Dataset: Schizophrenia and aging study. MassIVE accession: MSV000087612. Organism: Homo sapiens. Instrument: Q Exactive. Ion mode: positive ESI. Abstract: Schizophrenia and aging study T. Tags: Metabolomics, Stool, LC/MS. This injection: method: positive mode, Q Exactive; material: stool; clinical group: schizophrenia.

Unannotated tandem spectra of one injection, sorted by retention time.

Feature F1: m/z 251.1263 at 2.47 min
63.943=33
81.070=54
91.889=56
93.070=45
99.044=77
123.081=39
124.871=40
138.115=35
149.060=61
151.076=41
159.080=57
163.816=38
166.209=50
173.096=71
175.075=41
193.123=46
205.086=48
219.101=66
251.125=1000

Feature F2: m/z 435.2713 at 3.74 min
64.962=63
90.977=94
105.070=85
109.101=71
122.148=78
125.096=211
167.106=85
174.855=73
186.912=99
210.750=67
234.100=78
256.025=72
435.271=1000

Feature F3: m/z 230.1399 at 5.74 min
64.055=35
81.070=42
83.086=57
97.065=55
121.973=43
125.133=31
148.087=74
149.133=40
165.963=40
166.159=57
175.094=33
189.114=74
190.856=33
195.138=54
199.018=36
212.165=67
230.140=1000

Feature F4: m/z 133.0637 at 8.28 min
65.026=21
79.997=26
88.004=71
89.002=1000
90.001=197
91.000=42
92.037=28
93.045=23
97.010=27
98.007=407
99.006=93
100.014=29
101.011=27
112.018=25
115.964=32
117.960=302
118.967=47
119.957=48
133.064=140

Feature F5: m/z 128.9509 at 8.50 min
77.999=141
84.044=24
86.006=58
87.004=1000
88.953=32
96.009=77
111.968=38
113.964=587
